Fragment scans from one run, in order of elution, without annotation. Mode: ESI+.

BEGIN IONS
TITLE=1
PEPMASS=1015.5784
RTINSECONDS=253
337.2538 51
462.1405 31
462.2660 999
463.2693 280
464.2696 112
480.2758 836
481.2781 253
482.2776 110
483.2859 26
498.2886 929
499.2914 254
500.2905 89
501.2843 27
516.2974 511
517.3041 181
518.3026 53
538.2877 39
1013.5754 33
END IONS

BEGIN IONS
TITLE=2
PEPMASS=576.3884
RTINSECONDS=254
126.0236 8
199.1508 7
208.0632 10
227.1434 12
319.2420 20
337.2529 49
338.2534 11
400.3560 699
401.3596 189
402.3665 26
462.2643 70
463.2671 26
576.3878 999
END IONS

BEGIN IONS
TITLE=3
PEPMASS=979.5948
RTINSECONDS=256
335.2348 60
337.2513 152
338.2555 38
410.2637 56
428.2780 115
429.2835 34
446.2880 260
447.2930 63
462.2659 999
463.2690 302
464.2913 153
465.3000 43
480.2765 418
481.2781 117
482.2814 38
498.2866 195
499.2901 62
516.2957 51
END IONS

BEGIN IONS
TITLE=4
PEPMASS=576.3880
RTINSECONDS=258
184.0762 6
208.0651 9
227.1400 6
319.2390 7
337.2538 18
338.2531 7
400.3562 360
401.3601 93
402.3650 17
462.2670 32
463.2641 9
554.2475 6
576.3871 999
END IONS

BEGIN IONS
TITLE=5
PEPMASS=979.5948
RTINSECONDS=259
337.2089 58
337.2472 275
446.2888 225
447.3037 53
462.2684 999
463.2735 255
464.2642 145
480.1884 66
480.2785 422
481.2845 129
498.1749 73
498.2889 223
499.2482 69
516.2982 76
520.2750 60
538.2764 88
554.2380 85
560.2668 105
END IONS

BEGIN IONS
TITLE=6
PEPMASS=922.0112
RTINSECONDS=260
227.1661 29
337.2544 100
338.2607 46
413.2672 26
427.1882 24
462.2003 53
462.2644 435
463.2639 95
464.2778 37
480.2326 33
480.2791 153
481.2751 61
498.2801 54
499.2933 30
538.2806 44
554.2505 43
560.2900 23
922.0156 999
END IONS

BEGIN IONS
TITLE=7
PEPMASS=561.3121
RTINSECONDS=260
126.0233 110
145.1041 92
208.0612 95
215.1785 132
337.2488 143
418.2819 761
419.2630 150
419.2900 190
435.3194 95
436.2932 954
437.2961 272
438.3109 763
439.2959 135
462.2721 114
524.2413 138
543.2986 227
558.2372 107
561.3086 999
END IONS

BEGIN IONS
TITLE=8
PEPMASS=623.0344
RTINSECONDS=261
287.9498 57
289.9446 81
290.9288 59
329.9606 54
331.9562 140
351.9591 78
393.9703 220
413.9756 138
415.9726 135
455.9874 191
457.9851 64
475.9939 224
477.9910 357
478.9806 64
540.0065 999
541.0085 99
558.0150 324
623.0333 912
END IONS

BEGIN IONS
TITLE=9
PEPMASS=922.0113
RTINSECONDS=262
208.0645 43
337.2487 82
338.2434 32
354.1812 26
355.2578 27
462.1634 40
462.2687 535
463.2732 112
464.2769 72
480.2791 228
481.2788 49
498.2913 66
516.2894 35
538.2576 35
554.2258 38
555.2250 28
789.9813 27
922.0161 999
END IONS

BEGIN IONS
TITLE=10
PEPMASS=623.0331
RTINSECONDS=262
289.9451 60
291.9361 59
331.9546 144
351.9609 100
353.9570 61
373.9638 52
393.9714 235
413.9747 155
415.9735 166
455.9854 201
457.9793 63
475.9943 252
477.9909 376
478.9822 52
540.0050 999
541.0101 92
558.0173 326
623.0316 890
END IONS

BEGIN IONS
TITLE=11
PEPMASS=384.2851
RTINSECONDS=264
111.0471 167
125.0997 144
133.1037 208
153.1236 305
163.1109 170
175.1170 152
181.1219 226
193.1229 293
211.1333 500
218.1244 158
223.1379 180
227.1323 151
235.1490 130
275.2023 346
293.2077 999
311.2148 235
353.1960 173
384.2880 325
END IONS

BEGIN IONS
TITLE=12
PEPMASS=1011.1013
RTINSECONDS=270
462.2633 172
464.2811 999
465.2853 306
466.2808 100
480.2772 135
482.2933 439
483.2952 147
484.2885 43
498.2866 124
500.3051 163
501.3078 51
504.2724 78
516.2959 75
522.2854 643
523.2905 204
524.2859 63
999.6068 81
1000.6205 52
END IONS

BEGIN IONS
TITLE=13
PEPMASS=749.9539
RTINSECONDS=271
126.0224 11
201.1630 20
208.0630 17
215.1791 17
288.1235 11
339.2673 40
464.2802 999
465.2862 286
466.2834 88
467.2851 20
482.2924 118
483.2951 44
484.2950 12
500.3056 23
END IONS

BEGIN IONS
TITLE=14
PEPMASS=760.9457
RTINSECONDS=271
184.0730 999
185.0765 64
462.2651 102
463.2671 45
464.2807 976
465.2838 280
466.2844 99
480.2782 38
482.2938 131
483.3005 48
486.2620 212
487.2649 60
504.2749 218
505.2792 68
522.2861 519
523.2889 146
524.2845 51
758.5663 84
END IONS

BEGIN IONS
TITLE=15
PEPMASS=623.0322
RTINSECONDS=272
269.9374 44
289.9431 72
331.9550 107
351.9601 59
353.9543 48
393.9703 221
395.9631 46
413.9777 143
415.9734 157
455.9861 219
457.9844 60
475.9947 231
477.9884 374
478.9835 47
540.0055 984
541.0085 116
558.0181 302
623.0320 999
END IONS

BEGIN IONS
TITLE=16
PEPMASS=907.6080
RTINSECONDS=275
319.2423 27
337.2519 141
338.2520 35
339.2680 37
354.2779 553
355.2798 145
372.2883 363
373.2917 102
390.2984 105
408.3078 185
409.3085 40
464.2816 999
465.2854 277
466.2834 82
482.2919 155
483.2972 49
500.3044 140
501.3053 32
END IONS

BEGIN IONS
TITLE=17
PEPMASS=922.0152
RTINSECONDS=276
149.1234 8
243.1140 11
354.2787 10
422.2469 12
423.2872 13
464.1978 11
464.2821 210
465.2861 41
466.2542 9
466.2907 22
480.2849 14
482.2935 22
483.2816 17
484.2165 9
500.3049 22
677.9623 13
789.9999 26
922.0120 999
END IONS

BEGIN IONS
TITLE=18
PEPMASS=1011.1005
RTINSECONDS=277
462.2706 113
464.2826 999
465.2878 266
466.2838 88
480.2787 88
482.2920 449
483.3008 108
498.2841 98
500.3032 783
501.3088 236
502.3026 71
504.2784 78
522.2861 756
523.2855 225
524.2869 92
999.6050 114
1000.6026 65
1001.6117 41
END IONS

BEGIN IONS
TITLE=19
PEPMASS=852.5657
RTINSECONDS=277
126.0226 19
208.0636 14
321.2577 17
328.1599 10
339.2662 64
340.2697 18
354.1794 17
464.2816 999
465.2857 290
466.2848 75
467.2834 11
482.2933 100
483.2944 32
500.3038 66
501.3113 16
808.0059 10
END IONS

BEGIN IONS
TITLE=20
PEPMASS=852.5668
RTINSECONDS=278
126.0217 34
208.0631 15
215.1832 19
229.1579 13
302.1444 13
321.2608 21
328.1565 17
339.2686 82
340.2693 21
354.1732 14
382.1971 15
464.2811 999
465.2846 290
466.2849 87
482.2919 118
483.2968 27
500.3015 47
501.3045 22
END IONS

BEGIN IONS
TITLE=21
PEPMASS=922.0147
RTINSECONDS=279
133.1042 14
339.2702 27
340.2669 13
365.2424 22
419.2714 23
423.2647 13
462.2711 19
463.2724 13
464.2823 215
465.2858 67
466.2782 13
480.2794 19
482.2941 30
500.3080 37
505.2736 13
565.9710 12
790.0020 20
922.0131 999
END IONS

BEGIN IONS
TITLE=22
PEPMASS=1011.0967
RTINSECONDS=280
462.2636 83
464.2824 999
465.2847 289
466.2814 78
480.2804 87
482.2912 483
483.2959 139
498.2846 76
500.3045 785
501.3075 245
502.3036 75
504.2739 56
516.2980 53
522.2852 529
523.2875 172
524.2860 62
999.6049 88
1000.6116 64
END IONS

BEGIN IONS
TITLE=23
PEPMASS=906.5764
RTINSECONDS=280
126.0233 20
339.2674 62
340.2714 14
354.1664 10
354.2763 59
372.2910 24
382.2037 13
408.3063 12
464.0952 11
464.2812 999
465.2854 292
466.2835 75
467.2863 12
482.2909 157
483.3014 35
500.2357 16
500.3006 108
501.3076 24
END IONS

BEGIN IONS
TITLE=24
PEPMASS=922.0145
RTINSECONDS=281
157.0970 11
337.2550 11
339.2593 23
389.2690 12
462.2684 35
464.1746 12
464.2848 270
465.2406 20
465.2854 113
466.2882 24
482.2988 67
500.3059 51
522.2491 15
522.2841 34
523.2678 12
677.9489 16
789.9866 11
922.0146 999
END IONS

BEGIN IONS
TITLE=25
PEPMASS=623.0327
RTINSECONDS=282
255.2111 52
287.9457 45
289.9425 78
331.9530 119
351.9625 90
373.9663 47
393.9704 225
413.9785 163
415.9733 155
455.9877 188
457.9838 70
475.9929 250
477.9907 402
478.9859 48
540.0059 999
541.0092 128
558.0175 326
623.0315 951
END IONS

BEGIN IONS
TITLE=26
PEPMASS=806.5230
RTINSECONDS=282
126.0240 17
184.0729 194
208.0673 17
215.1709 17
229.1527 26
321.2228 16
321.2570 40
328.1553 14
339.2136 21
339.2691 95
354.1803 16
464.2819 999
465.2821 291
466.2833 76
482.2977 68
483.2854 24
484.2968 14
500.3059 33
END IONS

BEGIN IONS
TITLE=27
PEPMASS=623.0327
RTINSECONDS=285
253.1949 55
287.9477 48
289.9421 73
331.9552 134
351.9604 93
373.9640 49
393.9705 224
413.9763 138
415.9745 147
447.2356 55
455.9875 220
457.9818 65
475.9937 235
477.9894 392
540.0056 999
541.0101 127
558.0189 357
623.0323 946
END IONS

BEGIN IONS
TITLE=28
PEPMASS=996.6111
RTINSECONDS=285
339.2677 32
464.2815 999
465.2852 211
466.2847 39
482.2924 184
483.2959 38
500.3024 148
501.3051 28
END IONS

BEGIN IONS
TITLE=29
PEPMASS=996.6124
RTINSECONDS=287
339.2684 38
464.2815 999
465.2855 206
466.2840 38
482.2924 176
483.2959 35
500.3023 140
501.3048 30
END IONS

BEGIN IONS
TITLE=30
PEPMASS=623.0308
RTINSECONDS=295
287.9503 64
291.9380 60
331.9572 88
351.9610 79
393.9696 208
413.9735 109
415.9749 99
445.3276 404
446.3329 116
455.9839 190
457.9773 59
475.9906 205
477.9895 344
540.0070 999
541.0104 98
558.0160 287
621.3586 108
623.0309 874
END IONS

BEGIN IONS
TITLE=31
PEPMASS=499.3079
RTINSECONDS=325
126.0206 412
147.1165 300
184.0745 561
199.1485 241
201.1640 273
208.0639 361
213.1639 550
215.1813 438
227.1802 219
255.2081 286
339.2567 239
365.3195 821
366.3236 238
383.3238 712
384.3333 256
463.2808 999
464.2828 791
465.2838 288
END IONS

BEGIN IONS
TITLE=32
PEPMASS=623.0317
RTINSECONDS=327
255.2106 209
256.2148 57
269.9347 72
289.9395 64
331.9561 112
351.9626 60
393.9660 226
413.9773 144
415.9701 166
455.9857 172
457.9914 89
475.9947 239
477.9881 424
478.9831 61
540.0045 999
541.0072 94
558.0178 301
623.0322 871
END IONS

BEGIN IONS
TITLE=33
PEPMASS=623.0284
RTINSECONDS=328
255.2103 424
273.2180 69
331.9484 98
351.9589 102
353.9576 85
393.9718 227
413.9778 182
415.9719 152
449.2544 112
455.9870 218
457.9850 75
475.9952 221
477.9903 454
540.0073 999
541.0154 125
558.0175 327
609.3612 71
623.0321 874
END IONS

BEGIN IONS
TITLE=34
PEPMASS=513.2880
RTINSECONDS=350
113.0614 23
133.1005 25
135.1182 26
145.1006 52
147.1152 111
159.1176 57
161.1341 151
162.1386 41
173.1336 67
199.1474 37
213.1634 49
227.1446 29
255.2102 999
256.2131 236
273.2200 606
274.2229 149
337.2527 28
415.3173 27
END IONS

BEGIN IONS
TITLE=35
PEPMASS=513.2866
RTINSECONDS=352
113.0609 31
121.1003 24
135.1171 20
145.1024 42
147.1169 98
159.1169 60
161.1331 128
173.1335 70
187.1503 24
199.1497 27
213.1660 28
255.2101 999
256.2153 201
257.2170 25
273.2195 550
274.2229 111
415.3155 20
513.2864 22
END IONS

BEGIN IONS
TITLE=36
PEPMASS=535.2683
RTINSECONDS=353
147.1196 81
149.1411 62
184.0739 96
213.1621 80
229.1423 54
255.2132 188
256.2115 57
273.2214 119
274.2267 112
337.2433 60
337.2638 82
397.3049 65
455.3093 999
456.3126 284
457.3138 53
462.2479 62
462.2739 89
463.2778 89
END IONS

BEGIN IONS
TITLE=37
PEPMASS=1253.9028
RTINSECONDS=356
104.1079 65
184.0732 999
185.0761 63
478.3284 32
496.3385 642
497.3405 170
498.3474 31
510.3284 15
518.3229 57
519.3282 15
758.5707 606
759.5717 253
760.5797 48
780.5628 33
781.5077 13
861.6639 14
862.6688 12
1253.9103 194
END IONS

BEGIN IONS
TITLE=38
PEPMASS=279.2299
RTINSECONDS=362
95.0849 249
96.0885 141
104.1059 294
107.0791 130
109.1014 218
125.0019 144
131.0009 109
136.9319 111
149.0138 190
167.0285 112
172.9497 130
173.1335 108
184.0729 999
190.9634 351
192.9590 147
216.9469 149
216.9762 390
228.9807 172
END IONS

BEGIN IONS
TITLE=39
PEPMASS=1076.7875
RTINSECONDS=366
104.1016 26
146.9815 166
184.0732 77
544.3432 72
575.4734 37
575.5052 47
576.5121 33
597.4777 142
598.4930 82
721.4786 329
722.4797 112
723.5015 29
780.3671 36
780.5504 999
781.5554 363
782.4683 26
782.5538 132
806.5690 53
END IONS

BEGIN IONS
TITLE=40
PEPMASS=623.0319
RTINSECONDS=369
184.0751 74
289.9380 107
331.9538 142
351.9659 129
353.9554 77
393.9690 339
395.9599 77
413.9717 167
415.9715 229
455.9896 277
457.9816 75
475.9895 278
477.9880 377
478.9828 74
540.0068 987
541.0109 174
558.0195 394
623.0344 999
END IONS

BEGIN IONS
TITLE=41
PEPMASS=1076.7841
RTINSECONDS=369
146.9833 182
164.9902 34
184.0741 110
510.3545 41
575.4964 33
597.4785 251
598.4835 65
599.4772 31
721.4815 416
722.4805 137
723.4630 30
780.3957 35
780.5536 999
781.5536 476
782.5566 160
806.5797 62
807.5364 55
807.5839 38
END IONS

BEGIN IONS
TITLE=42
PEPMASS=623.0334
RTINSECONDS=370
184.0755 66
204.9764 51
269.9395 50
289.9420 68
331.9498 165
351.9570 117
353.9565 59
393.9693 168
413.9764 145
415.9738 165
455.9895 142
457.9816 100
475.9960 261
477.9877 471
540.0079 999
541.0129 120
558.0212 298
623.0309 924
END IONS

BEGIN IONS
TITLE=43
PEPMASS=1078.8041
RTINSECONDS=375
146.9820 195
164.9868 26
184.0732 217
575.5088 68
576.4963 25
597.4839 210
598.4827 97
721.4777 332
722.4885 113
723.4974 47
758.5652 36
759.5725 26
780.3510 24
780.5522 999
781.5572 487
782.4774 27
782.5552 160
783.5700 31
END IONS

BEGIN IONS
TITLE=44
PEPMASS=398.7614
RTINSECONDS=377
125.0008 62
163.0153 165
184.0744 70
199.0723 67
313.2002 36
319.1938 127
331.2161 94
337.2039 999
338.2088 195
339.2094 49
341.2007 41
348.3184 180
349.3080 37
349.3349 64
350.3339 38
355.2127 106
360.2230 47
366.3451 36
END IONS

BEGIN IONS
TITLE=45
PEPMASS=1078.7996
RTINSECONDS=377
146.9821 140
184.0739 89
465.2479 14
575.5041 61
576.4976 20
597.4830 185
598.4866 61
599.4958 24
721.4802 332
722.3620 14
722.4825 123
723.4810 47
758.5759 18
780.5496 999
781.3864 26
781.5566 462
782.5594 149
783.5704 23
END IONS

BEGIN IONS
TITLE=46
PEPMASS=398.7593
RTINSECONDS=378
125.0007 59
163.0156 97
184.0716 96
199.0731 56
299.1652 29
313.2142 34
319.1985 176
320.1993 40
331.2141 128
336.3264 31
337.1173 31
337.2038 999
338.2082 241
339.2133 34
348.3253 71
355.2150 125
356.2087 29
360.2217 60
END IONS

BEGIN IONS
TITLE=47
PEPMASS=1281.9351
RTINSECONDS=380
184.0732 999
185.0753 54
522.3631 17
524.3698 302
525.2988 18
525.3728 101
526.3586 20
526.3791 21
758.4169 28
758.5671 346
759.5741 170
760.5789 48
780.5525 101
781.5576 59
782.5517 18
784.5887 25
806.5743 43
1281.9373 113
END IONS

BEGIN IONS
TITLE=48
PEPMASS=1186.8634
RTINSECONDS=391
146.9792 39
184.0725 127
575.4994 12
597.4825 68
598.4896 28
721.4792 184
722.4788 73
723.4909 18
758.5681 25
759.5666 11
780.5488 999
781.5546 466
782.5576 109
783.5631 24
784.5848 47
785.5938 11
806.5715 17
END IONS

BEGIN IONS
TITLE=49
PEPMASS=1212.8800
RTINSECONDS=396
146.9792 44
184.0745 53
575.4990 12
597.4842 70
598.4897 31
721.4786 189
722.3956 13
722.4844 84
723.4841 23
747.4885 17
758.5733 17
780.5508 999
781.5549 476
782.5609 127
783.5487 21
806.5671 104
807.5693 49
808.5720 33
END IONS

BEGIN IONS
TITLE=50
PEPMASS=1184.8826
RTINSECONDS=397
146.9824 59
184.0741 184
597.4879 51
598.4875 23
721.4772 211
722.4783 70
723.4849 24
758.5675 29
780.3857 34
780.5507 999
781.5527 470
782.5627 127
783.5662 28
784.5674 45
806.5681 48
807.5329 17
807.5677 18
830.5554 22
END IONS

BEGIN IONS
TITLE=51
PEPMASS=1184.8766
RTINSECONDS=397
146.9814 74
184.0734 290
597.4511 43
597.4908 105
598.4875 47
721.4773 173
722.4670 73
747.4891 30
758.5699 30
759.5800 30
780.5526 999
781.4268 33
781.5575 484
782.5542 139
784.5975 43
806.5659 59
807.5795 52
830.5773 34
END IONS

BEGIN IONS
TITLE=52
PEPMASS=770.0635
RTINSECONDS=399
146.9819 81
184.0733 999
185.0775 67
575.5055 27
597.4863 73
598.4910 23
599.4913 11
721.4769 75
722.4852 25
723.4780 13
758.5657 114
759.5782 42
760.5803 23
END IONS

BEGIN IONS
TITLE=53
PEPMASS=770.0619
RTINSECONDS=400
146.9817 58
184.0732 999
185.0784 56
575.5052 27
576.5079 16
597.4842 75
598.4889 33
721.4771 79
722.4786 34
758.5701 123
759.5719 52
760.5887 11
END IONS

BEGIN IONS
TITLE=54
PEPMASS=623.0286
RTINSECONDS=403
184.0696 104
274.9345 68
331.9559 147
333.9406 67
351.9525 113
393.9734 212
413.9671 134
415.9708 97
455.9888 217
457.9879 114
475.9895 218
477.9309 79
477.9907 446
540.0065 999
541.0046 100
558.0138 313
559.0148 75
623.0295 935
END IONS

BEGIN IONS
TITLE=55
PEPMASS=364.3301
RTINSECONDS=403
117.0592 21
126.0624 44
153.0560 20
171.0783 22
184.0447 43
184.0732 105
221.1585 20
264.2674 111
265.2706 23
294.3172 56
322.2629 20
322.3194 22
328.2394 19
336.3276 30
362.3523 35
364.3303 999
END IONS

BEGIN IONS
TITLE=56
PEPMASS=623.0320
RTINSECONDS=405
125.9930 111
184.0727 120
287.9456 91
322.2711 121
331.9541 167
351.9629 91
393.9668 250
413.9732 143
415.9713 152
455.9869 167
457.9874 112
475.9958 267
477.9913 466
539.9134 106
540.0031 886
541.0129 103
558.0120 305
623.0316 999
END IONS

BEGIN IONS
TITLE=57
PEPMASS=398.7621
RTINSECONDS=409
124.9998 62
163.0157 102
181.0259 36
184.0724 127
199.0732 43
216.9801 44
311.2903 28
313.2029 49
319.1903 189
320.2004 57
331.2141 90
332.2093 24
337.2048 999
338.2051 195
339.2120 42
355.2145 129
356.2056 23
360.2200 58
END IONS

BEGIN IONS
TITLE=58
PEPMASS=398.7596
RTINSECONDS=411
125.0017 38
163.0159 212
181.0293 42
184.0502 34
184.0759 119
199.0732 58
216.9799 39
274.2146 33
313.2119 39
319.1922 206
320.1974 58
331.2112 119
337.2023 999
338.2108 225
339.1551 33
355.1685 38
355.2159 131
360.2237 60
END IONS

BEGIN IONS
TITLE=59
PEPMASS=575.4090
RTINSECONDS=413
119.0794 19
161.1171 19
184.0730 69
216.9773 18
319.1601 19
337.1883 31
337.2085 43
338.1994 28
346.3385 18
436.2352 18
462.2025 18
478.3167 39
479.3280 33
572.4622 20
573.3091 24
573.3947 21
573.4958 21
575.4078 999
END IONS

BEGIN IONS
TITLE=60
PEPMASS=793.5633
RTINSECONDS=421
146.9832 98
184.0729 999
185.0779 58
478.3257 14
502.3210 30
597.4796 44
598.4867 26
601.5216 18
623.5030 41
624.4926 24
721.4804 47
722.4767 17
747.5005 47
748.4936 19
780.5499 126
781.5526 64
782.5433 14
784.5815 18
END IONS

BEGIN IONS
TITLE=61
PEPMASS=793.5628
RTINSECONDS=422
146.9796 95
184.0730 999
185.0717 44
502.3362 18
575.5014 18
597.4841 58
598.4849 18
623.4903 32
624.5044 16
721.4702 50
722.4820 25
737.4565 15
747.4882 35
748.4882 26
780.5502 123
781.5497 57
782.5681 23
784.5773 22
END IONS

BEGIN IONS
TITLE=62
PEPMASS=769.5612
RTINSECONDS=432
146.9820 72
184.0732 999
185.0755 66
186.0770 11
575.5029 19
597.4856 65
598.4852 24
599.4883 11
721.4776 82
722.4786 34
723.4858 13
758.4595 14
758.5717 115
759.5698 55
760.5822 17
END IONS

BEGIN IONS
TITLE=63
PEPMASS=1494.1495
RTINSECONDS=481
184.0727 999
185.0746 48
732.5682 29
734.5693 718
735.5698 303
736.5134 26
736.5773 74
748.5685 26
748.5989 29
758.5661 48
759.5754 32
760.4234 29
760.5850 586
761.5891 324
762.5922 99
774.5900 35
1492.1389 91
1494.1564 750
END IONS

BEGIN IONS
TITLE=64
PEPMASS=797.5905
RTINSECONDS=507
146.9815 121
184.0731 999
185.0755 54
599.5025 27
603.5370 19
625.5146 80
626.5194 32
723.4912 45
749.5071 113
750.5128 45
782.5661 98
783.5633 43
784.5716 16
786.5989 122
787.5978 72
788.6078 24
794.5889 19
795.5695 15
END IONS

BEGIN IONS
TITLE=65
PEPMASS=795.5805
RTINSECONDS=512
146.9825 118
184.0737 999
185.0781 69
599.4901 23
603.5400 28
625.5170 95
626.5250 37
653.5522 18
723.5040 37
735.5252 22
736.5275 15
749.5156 110
750.5098 47
782.5708 96
783.5769 38
786.5989 185
787.6079 89
788.6115 19
END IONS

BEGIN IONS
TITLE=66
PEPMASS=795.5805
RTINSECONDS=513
146.9823 121
184.0738 999
185.0759 52
599.5024 21
603.5305 28
625.5187 74
626.5184 29
653.5480 19
723.4975 27
735.5144 14
749.5086 118
750.5127 45
751.5145 15
782.5714 59
783.5742 21
786.6002 169
787.6074 91
788.6010 16
END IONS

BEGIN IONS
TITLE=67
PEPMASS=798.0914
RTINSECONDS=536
146.9817 110
184.0728 999
185.0777 62
599.5023 19
603.5355 32
625.5158 93
626.5207 50
723.4691 19
723.4970 21
749.5073 117
750.5100 57
751.5212 18
782.5631 57
783.5688 32
786.5969 184
787.6022 87
788.6100 33
796.5815 18
END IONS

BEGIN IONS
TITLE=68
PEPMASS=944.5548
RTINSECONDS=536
146.9790 438
164.9837 96
184.0688 138
299.2407 70
603.5263 119
604.5381 92
625.4424 85
625.5133 409
626.5031 210
749.4424 90
749.5126 367
750.5268 124
808.5872 999
809.5897 534
810.5387 158
810.5798 159
875.6580 62
876.5744 60
END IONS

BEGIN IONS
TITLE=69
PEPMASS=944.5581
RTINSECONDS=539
146.9819 699
184.0744 112
603.5275 149
604.5554 80
625.5126 473
626.5184 221
627.5377 100
749.4227 156
749.5096 644
750.4962 211
751.5226 73
808.3718 73
808.4907 159
808.5873 999
809.5955 673
810.5265 121
810.5850 131
811.5855 95
END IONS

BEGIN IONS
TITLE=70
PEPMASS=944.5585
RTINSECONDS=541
146.9817 505
164.9873 93
184.0748 93
603.5379 115
604.5413 86
625.5103 495
626.5259 156
627.5173 78
749.3932 96
749.4877 463
749.5193 527
750.4238 86
750.5101 347
751.4814 80
808.4886 147
808.5817 999
809.5802 378
810.5953 210
END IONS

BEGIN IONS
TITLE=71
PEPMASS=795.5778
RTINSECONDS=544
146.9830 137
184.0734 999
185.0789 55
599.5010 28
603.5417 33
604.5378 18
625.5161 114
626.5319 44
723.4962 39
735.5268 24
749.5085 120
750.5180 62
782.5667 102
783.5744 39
784.5667 18
786.6005 176
787.6058 98
788.6064 24
END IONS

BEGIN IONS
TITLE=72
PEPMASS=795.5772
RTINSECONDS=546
146.9824 147
184.0740 999
185.0785 64
599.5002 30
603.5361 41
625.5154 100
626.5233 41
723.4966 45
724.5061 22
735.5333 24
749.5118 137
750.5079 74
780.5418 21
782.5670 108
783.5696 61
786.5976 161
787.6063 91
788.6144 27
END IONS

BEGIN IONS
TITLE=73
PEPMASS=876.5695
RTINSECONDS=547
146.9817 713
147.9854 28
164.9938 45
249.0992 30
603.5397 227
604.5305 72
625.5140 535
626.5218 278
627.5291 83
749.3814 46
749.5085 583
750.3630 29
750.5128 295
751.5035 70
808.5834 999
809.5839 481
810.5914 142
811.6075 47
END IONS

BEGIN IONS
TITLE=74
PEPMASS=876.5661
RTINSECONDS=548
146.9822 782
164.9925 63
465.2324 52
603.5402 188
604.5396 60
605.5361 36
625.3841 40
625.5148 518
626.5191 258
627.5294 41
749.5074 489
750.3690 36
750.5158 235
751.5172 65
808.5798 999
809.4840 58
809.5870 406
810.5794 150
END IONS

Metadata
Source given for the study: animalia
Acquired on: maXis
Preparation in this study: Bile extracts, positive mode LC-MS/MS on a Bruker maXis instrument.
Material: bile
Method: positive mode LC-MS/MS, maXis
Data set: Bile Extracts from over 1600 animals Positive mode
